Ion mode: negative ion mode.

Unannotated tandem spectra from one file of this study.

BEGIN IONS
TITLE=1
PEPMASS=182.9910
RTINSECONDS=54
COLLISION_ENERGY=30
67.017 256
83.011 498
95.011 999
111.006 946
139.001 153
END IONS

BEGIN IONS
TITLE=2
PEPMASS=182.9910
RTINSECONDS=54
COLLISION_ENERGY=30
67.017 259
83.011 512
95.011 974
111.006 999
139.001 167
END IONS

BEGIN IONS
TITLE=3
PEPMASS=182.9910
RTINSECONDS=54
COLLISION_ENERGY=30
67.017 304
71.011 34
83.011 547
95.011 999
96.861 24
111.006 925
139.001 160
END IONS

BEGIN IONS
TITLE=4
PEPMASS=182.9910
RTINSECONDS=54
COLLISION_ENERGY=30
67.017 257
83.011 522
95.011 999
111.006 858
139.001 157
END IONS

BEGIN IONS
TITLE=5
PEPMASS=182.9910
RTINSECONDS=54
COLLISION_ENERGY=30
67.017 350
83.011 454
95.011 928
96.860 73
111.006 999
139.001 148
END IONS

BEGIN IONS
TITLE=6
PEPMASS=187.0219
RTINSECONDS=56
139.001 90
142.996 261
182.991 999
183.994 42
187.022 117
END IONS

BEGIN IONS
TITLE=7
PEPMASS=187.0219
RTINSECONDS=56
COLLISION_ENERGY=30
81.032 180
99.043 815
115.037 205
125.021 979
142.895 301
143.032 303
158.890 354
159.027 162
187.022 999
END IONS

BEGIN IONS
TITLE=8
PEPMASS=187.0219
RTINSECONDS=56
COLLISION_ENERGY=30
96.860 169
99.042 509
125.021 999
142.896 249
143.032 268
158.890 299
159.027 183
187.022 789
END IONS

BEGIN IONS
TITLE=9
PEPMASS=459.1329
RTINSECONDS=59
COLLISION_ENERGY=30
116.926 999
117.016 389
END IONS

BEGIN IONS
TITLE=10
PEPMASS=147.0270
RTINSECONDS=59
143.032 28
147.027 999
END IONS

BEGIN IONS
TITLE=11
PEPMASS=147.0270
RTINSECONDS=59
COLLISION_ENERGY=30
57.032 145
85.027 626
87.006 999
96.857 95
103.037 91
147.027 211
END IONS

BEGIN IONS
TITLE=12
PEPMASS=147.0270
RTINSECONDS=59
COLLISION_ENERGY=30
57.033 173
85.027 652
87.006 999
96.858 168
147.027 316
END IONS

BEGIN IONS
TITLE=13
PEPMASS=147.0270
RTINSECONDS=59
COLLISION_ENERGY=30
85.027 618
87.006 999
END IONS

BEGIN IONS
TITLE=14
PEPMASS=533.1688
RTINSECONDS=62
265.091 285
266.094 24
533.170 999
END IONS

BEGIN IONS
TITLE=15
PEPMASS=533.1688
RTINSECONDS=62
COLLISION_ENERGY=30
72.427 322
96.857 313
191.054 999
END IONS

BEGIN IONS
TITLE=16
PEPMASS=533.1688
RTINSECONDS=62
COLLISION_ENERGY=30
96.860 169
191.053 999
END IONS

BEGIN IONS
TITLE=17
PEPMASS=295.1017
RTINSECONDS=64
295.102 999
END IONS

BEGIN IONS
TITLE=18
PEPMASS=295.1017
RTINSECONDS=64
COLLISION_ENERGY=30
75.006 205
96.863 170
115.037 176
237.060 195
295.102 999
END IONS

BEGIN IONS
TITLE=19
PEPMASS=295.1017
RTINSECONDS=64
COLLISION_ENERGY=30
59.012 303
71.012 221
89.022 255
101.021 232
295.102 999
END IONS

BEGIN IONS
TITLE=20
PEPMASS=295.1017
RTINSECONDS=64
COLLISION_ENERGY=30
59.012 375
295.101 999
END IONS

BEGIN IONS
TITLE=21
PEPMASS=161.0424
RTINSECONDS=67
161.043 999
END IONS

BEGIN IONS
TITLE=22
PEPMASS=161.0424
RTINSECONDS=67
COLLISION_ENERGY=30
57.033 750
59.012 138
71.012 44
73.027 56
99.042 999
101.022 309
104.983 112
116.926 63
132.978 232
161.043 224
END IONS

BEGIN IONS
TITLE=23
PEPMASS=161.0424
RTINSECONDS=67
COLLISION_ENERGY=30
57.033 625
59.012 204
71.011 104
73.027 77
85.027 78
96.863 127
99.042 999
101.022 360
104.983 244
132.978 370
161.043 253
END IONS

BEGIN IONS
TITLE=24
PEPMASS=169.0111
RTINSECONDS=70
169.011 999
END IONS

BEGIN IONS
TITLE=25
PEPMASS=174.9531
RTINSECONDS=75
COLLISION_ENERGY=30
118.963 234
146.958 999
174.953 51
END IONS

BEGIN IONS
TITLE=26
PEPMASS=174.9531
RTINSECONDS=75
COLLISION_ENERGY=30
118.963 225
146.958 999
174.954 64
END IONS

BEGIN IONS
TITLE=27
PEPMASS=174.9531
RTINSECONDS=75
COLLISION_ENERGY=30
96.856 24
96.863 45
118.963 220
146.958 999
174.954 53
END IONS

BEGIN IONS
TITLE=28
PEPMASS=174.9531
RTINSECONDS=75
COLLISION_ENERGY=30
96.860 101
118.963 240
146.958 999
174.954 68
END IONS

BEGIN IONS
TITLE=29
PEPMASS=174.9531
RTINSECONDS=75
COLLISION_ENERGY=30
78.957 33
96.862 84
118.963 253
146.958 999
157.011 39
174.953 71
END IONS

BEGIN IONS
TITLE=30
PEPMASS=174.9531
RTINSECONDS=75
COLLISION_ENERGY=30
78.957 31
96.860 30
118.963 264
146.958 999
174.953 52
END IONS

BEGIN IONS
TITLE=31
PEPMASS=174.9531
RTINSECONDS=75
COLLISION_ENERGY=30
96.856 45
96.863 58
118.963 239
146.958 999
157.011 43
174.953 39
END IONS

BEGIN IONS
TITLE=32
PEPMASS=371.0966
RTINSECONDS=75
158.976 999
159.976 88
160.973 91
174.953 654
371.097 140
END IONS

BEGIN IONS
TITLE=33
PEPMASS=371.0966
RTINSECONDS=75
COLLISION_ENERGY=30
72.242 739
96.860 999
135.042 455
END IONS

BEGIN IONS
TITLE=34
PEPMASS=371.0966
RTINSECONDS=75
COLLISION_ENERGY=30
135.043 999
END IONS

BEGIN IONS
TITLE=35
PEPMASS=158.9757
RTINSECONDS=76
158.976 999
END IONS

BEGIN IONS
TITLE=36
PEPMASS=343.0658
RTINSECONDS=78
158.976 834
159.976 73
160.973 76
343.066 999
END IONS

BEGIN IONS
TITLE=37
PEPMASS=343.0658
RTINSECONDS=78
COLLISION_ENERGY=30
191.053 999
343.064 84
END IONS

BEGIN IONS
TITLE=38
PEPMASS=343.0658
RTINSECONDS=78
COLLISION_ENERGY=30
96.863 163
191.053 999
343.064 143
END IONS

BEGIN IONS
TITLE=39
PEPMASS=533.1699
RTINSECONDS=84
383.084 212
384.085 29
533.170 999
END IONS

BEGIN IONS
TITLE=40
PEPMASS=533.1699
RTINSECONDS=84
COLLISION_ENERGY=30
96.857 37
191.054 999
END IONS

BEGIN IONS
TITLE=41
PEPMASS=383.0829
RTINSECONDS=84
139.000 22
142.996 999
143.999 42
169.011 37
173.006 873
174.009 44
383.084 548
END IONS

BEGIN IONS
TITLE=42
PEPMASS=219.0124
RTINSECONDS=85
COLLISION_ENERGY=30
71.012 677
99.006 999
END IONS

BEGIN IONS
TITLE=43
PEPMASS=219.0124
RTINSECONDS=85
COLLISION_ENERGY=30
71.012 476
96.861 999
99.006 484
111.006 410
END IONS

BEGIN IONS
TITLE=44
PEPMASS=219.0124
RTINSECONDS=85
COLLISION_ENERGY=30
99.006 999
111.006 729
END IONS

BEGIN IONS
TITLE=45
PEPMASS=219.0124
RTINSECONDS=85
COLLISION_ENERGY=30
71.011 999
END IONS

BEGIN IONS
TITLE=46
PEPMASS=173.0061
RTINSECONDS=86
139.000 22
142.996 999
143.999 42
169.011 37
173.006 873
END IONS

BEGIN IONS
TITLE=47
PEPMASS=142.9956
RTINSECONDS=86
139.000 22
142.996 999
END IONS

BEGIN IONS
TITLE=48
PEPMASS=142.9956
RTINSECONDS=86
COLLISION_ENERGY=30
124.985 544
142.996 999
END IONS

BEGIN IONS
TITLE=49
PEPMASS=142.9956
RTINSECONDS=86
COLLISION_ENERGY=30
142.995 955
143.022 999
END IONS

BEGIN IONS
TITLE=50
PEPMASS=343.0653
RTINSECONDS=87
343.066 999
END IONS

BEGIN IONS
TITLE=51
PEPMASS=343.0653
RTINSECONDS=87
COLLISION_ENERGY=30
169.011 999
191.053 656
343.064 330
END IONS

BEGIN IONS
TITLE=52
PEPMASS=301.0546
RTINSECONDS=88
301.055 999
END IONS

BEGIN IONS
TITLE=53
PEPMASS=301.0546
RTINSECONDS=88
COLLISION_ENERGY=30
72.393 302
96.862 410
169.011 398
301.054 999
END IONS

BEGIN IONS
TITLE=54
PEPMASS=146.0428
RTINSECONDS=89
139.000 22
142.996 999
143.999 42
146.043 413
END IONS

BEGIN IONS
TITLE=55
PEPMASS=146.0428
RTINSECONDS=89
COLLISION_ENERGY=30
72.388 669
96.862 927
102.053 999
END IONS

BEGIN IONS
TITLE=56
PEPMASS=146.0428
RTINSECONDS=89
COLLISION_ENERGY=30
102.053 999
128.032 524
END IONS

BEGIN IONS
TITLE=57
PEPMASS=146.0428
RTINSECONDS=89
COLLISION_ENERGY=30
96.861 421
102.053 999
128.032 543
END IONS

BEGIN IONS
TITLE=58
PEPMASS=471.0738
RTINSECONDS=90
146.043 23
165.037 61
179.053 89
191.054 819
192.056 45
195.048 37
225.060 242
341.108 271
342.110 23
371.096 20
387.114 999
388.116 111
455.099 28
471.074 78
END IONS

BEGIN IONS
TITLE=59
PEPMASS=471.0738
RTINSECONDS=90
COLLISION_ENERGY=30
96.858 430
128.956 826
341.107 999
END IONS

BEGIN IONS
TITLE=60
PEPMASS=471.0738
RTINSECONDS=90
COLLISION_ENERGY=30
73.399 603
96.862 698
128.957 883
341.106 999
END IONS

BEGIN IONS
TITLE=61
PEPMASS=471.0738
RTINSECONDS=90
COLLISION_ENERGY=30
128.957 999
341.107 923
END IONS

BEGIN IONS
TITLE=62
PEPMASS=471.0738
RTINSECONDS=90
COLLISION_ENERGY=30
128.956 999
341.105 968
END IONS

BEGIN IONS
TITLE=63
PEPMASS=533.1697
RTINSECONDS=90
191.054 819
192.056 45
195.048 37
225.060 242
341.108 271
342.110 23
387.114 999
388.116 111
389.117 20
439.083 53
533.170 161
END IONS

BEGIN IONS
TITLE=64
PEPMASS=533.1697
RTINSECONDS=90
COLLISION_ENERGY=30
72.433 85
96.857 104
96.864 102
191.053 999
END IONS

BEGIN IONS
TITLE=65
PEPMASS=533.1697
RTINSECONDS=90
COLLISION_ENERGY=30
72.606 142
96.857 176
191.053 999
END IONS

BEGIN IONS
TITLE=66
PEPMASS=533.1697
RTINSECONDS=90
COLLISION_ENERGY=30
96.859 362
191.053 999
END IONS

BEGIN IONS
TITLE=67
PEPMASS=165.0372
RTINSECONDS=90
146.043 374
161.042 101
165.037 999
END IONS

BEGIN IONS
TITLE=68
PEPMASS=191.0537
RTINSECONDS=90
146.043 28
161.042 7
165.037 74
179.053 108
191.054 999
END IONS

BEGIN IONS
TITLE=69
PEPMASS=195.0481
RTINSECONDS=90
146.043 28
165.037 74
179.053 108
191.054 999
192.056 55
195.048 46
END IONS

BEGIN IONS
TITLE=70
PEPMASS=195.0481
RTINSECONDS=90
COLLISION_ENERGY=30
59.012 169
75.006 689
85.027 121
87.006 433
96.967 333
99.006 133
105.016 465
129.016 503
130.990 169
147.027 191
159.027 175
177.037 284
195.048 999
END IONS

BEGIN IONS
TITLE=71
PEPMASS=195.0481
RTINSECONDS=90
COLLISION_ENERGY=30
59.012 128
75.006 594
87.006 226
96.967 162
105.016 471
129.016 500
130.990 150
147.027 249
159.027 186
177.038 171
195.048 999
END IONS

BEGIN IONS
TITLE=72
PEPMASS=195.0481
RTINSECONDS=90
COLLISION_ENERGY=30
59.012 180
71.012 127
75.006 700
87.006 391
92.926 130
96.967 299
99.006 155
105.017 457
129.016 606
130.990 212
147.026 175
159.027 174
177.038 225
195.048 999
END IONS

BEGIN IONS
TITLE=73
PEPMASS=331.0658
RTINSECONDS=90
331.066 999
END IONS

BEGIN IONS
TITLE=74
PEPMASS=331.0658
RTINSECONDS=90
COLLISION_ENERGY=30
125.021 583
168.003 491
331.067 999
END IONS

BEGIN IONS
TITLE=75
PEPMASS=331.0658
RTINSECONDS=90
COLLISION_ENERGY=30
331.065 999
END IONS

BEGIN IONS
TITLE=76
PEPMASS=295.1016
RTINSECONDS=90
295.102 999
END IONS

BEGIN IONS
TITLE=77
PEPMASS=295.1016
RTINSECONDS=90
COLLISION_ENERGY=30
59.012 403
71.012 231
89.022 377
101.022 198
295.101 999
END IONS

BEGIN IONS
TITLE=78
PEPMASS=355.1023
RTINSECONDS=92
355.102 999
END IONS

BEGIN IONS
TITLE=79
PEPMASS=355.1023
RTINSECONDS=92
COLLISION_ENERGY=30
96.862 475
121.027 979
181.047 999
END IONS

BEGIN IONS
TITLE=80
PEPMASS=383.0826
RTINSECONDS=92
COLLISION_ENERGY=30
96.859 113
191.053 999
END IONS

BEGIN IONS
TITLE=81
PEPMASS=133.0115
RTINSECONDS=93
129.016 38
133.012 999
END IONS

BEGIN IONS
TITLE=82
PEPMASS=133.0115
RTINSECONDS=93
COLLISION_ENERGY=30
71.011 690
72.991 104
89.022 95
115.001 999
133.011 184
END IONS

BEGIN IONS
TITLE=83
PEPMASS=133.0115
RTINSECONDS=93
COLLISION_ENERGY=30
71.011 679
72.991 109
89.022 67
115.001 999
133.011 185
END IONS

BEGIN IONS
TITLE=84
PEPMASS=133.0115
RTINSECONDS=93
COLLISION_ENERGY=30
71.011 640
72.991 124
115.001 999
133.011 199
END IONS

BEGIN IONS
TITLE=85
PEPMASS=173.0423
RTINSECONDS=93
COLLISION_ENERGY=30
71.012 868
73.027 523
83.048 193
85.027 110
93.032 999
99.006 480
99.042 168
111.042 428
112.985 418
124.985 195
137.022 314
142.996 841
155.032 117
173.042 141
END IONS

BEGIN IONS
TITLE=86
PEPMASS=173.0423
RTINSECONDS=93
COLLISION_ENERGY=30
71.011 548
73.027 501
81.032 114
83.048 195
85.027 168
93.032 999
96.860 297
99.006 338
99.043 160
111.006 153
111.042 427
112.985 374
137.022 278
142.996 515
END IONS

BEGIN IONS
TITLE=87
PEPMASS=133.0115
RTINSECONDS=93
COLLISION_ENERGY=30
71.011 766
72.990 160
96.861 127
115.001 999
133.011 206
END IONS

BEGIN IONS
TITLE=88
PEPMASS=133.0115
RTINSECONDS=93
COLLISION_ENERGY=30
71.011 784
96.860 183
115.001 999
133.011 153
END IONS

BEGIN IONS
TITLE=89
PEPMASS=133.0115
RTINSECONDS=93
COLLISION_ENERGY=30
71.011 629
115.001 999
END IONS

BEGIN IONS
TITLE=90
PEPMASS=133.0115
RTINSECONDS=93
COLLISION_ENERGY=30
71.011 821
115.001 999
133.011 231
END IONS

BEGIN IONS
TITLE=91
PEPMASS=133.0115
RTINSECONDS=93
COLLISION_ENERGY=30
71.011 792
96.857 306
115.001 999
115.918 245
END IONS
